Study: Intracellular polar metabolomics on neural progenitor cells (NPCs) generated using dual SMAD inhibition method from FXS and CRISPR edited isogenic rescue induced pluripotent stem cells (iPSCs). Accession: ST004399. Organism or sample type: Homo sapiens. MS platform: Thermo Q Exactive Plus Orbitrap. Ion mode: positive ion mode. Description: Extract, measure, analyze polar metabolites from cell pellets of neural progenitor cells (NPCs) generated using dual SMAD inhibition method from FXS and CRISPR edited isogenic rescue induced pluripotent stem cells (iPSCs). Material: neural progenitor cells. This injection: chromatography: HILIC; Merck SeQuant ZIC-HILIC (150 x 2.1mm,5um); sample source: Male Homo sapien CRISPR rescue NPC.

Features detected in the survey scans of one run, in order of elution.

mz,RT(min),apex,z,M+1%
204.123,9.24,1.0e5,-,-
106.099,9.24,9.4e4,-,-
160.181,9.24,7.8e4,-,-
158.165,9.24,7.3e4,-,-
365.105,9.24,7.3e4,-,-
250.176,9.24,6.2e4,-,-
189.159,9.24,5.5e4,-,-
71.061,9.24,5.1e4,-,-
212.118,9.24,4.7e4,-,-
151.035,9.24,4.4e4,-,-
97.992,9.26,4.2e5,-,-
280.186,9.26,3.8e5,-,-
124.041,9.26,3.7e5,-,-
183.080,9.26,1.0e5,-,-
222.112,9.26,8.7e4,-,-
105.099,9.26,8.2e4,-,-
197.128,9.26,8.0e4,-,-
105.045,9.26,7.9e4,-,-
254.149,9.26,7.8e4,-,-
148.108,9.26,5.5e4,-,-
89.073,9.26,5.2e4,-,-
116.126,9.26,4.8e4,-,-
177.102,9.29,2.2e5,-,-
330.072,9.29,1.7e5,-,-
332.331,9.29,1.2e5,-,-
191.066,9.29,9.7e4,-,-
118.091,9.29,9.6e4,-,-
268.186,9.29,9.5e4,-,-
212.212,9.29,7.8e4,-,-
326.228,9.29,6.4e4,-,-
252.191,9.29,6.3e4,-,-
127.050,9.29,4.7e4,-,-
142.123,9.29,4.1e4,-,-
231.097,9.31,3.7e5,-,-
241.985,9.31,1.6e5,-,-
129.139,9.31,1.5e5,-,-
118.082,9.31,1.0e5,-,-
192.113,9.31,1.0e5,-,-
166.134,9.31,8.1e4,-,-
75.057,9.31,8.1e4,-,-
179.118,9.31,8.1e4,-,-
120.091,9.31,6.8e4,-,-
143.048,9.31,5.3e4,-,-
364.993,9.33,1.1e5,-,-
120.966,9.33,1.1e5,-,-
89.071,9.33,8.1e4,-,-
154.097,9.33,8.1e4,-,-
198.123,9.33,8.0e4,-,-
268.117,9.33,7.8e4,-,-
187.071,9.33,6.6e4,-,-
103.087,9.33,5.2e4,-,-
147.092,9.33,4.5e4,-,-
343.012,9.36,4.6e5,-,-
205.022,9.36,2.5e5,-,-
466.020,9.36,2.3e5,-,-
105.105,9.36,1.2e5,-,-
246.049,9.36,1.1e5,-,-
197.092,9.36,8.2e4,-,-
262.103,9.36,7.1e4,-,-
169.133,9.36,6.8e4,-,-
175.086,9.36,5.4e4,-,-
164.008,9.38,5.6e5,-,-
164.118,9.38,3.2e5,-,-
305.027,9.38,2.1e5,-,-
176.118,9.38,1.7e5,-,-
182.129,9.38,1.4e5,-,-
221.186,9.38,1.3e5,-,-
184.066,9.38,1.2e5,-,-
220.999,9.38,9.9e4,-,-
353.114,9.38,9.8e4,-,-
400.145,9.38,7.2e4,-,-
119.083,9.38,6.0e4,-,-
122.060,9.38,5.7e4,-,-
277.061,9.38,5.0e4,-,-
236.035,9.38,4.7e4,-,-
133.061,9.38,4.6e4,-,-
130.106,9.38,4.5e4,-,-
424.064,9.41,3.2e5,-,-
545.986,9.41,1.8e5,-,-
589.028,9.41,1.3e5,-,-
212.105,9.41,9.9e4,-,-
131.082,9.41,6.8e4,-,-
156.138,9.41,6.7e4,-,-
148.080,9.41,6.1e4,-,-
136.066,9.41,5.7e4,-,-
105.074,9.41,5.4e4,-,-
163.133,9.41,4.9e4,-,-
134.045,9.41,4.5e4,-,-
208.133,9.41,4.5e4,-,-
422.978,9.43,2.4e5,-,-
302.999,9.43,1.4e5,-,-
143.023,9.43,7.7e4,-,-
91.054,9.43,7.6e4,-,-
114.128,9.43,5.3e4,-,-
219.105,9.43,5.1e4,-,-
299.970,9.45,3.1e5,-,-
165.102,9.45,2.8e5,-,-
562.911,9.45,4.5e4,-,-
492.007,9.48,1.1e5,-,-
204.007,9.48,1.0e5,-,-
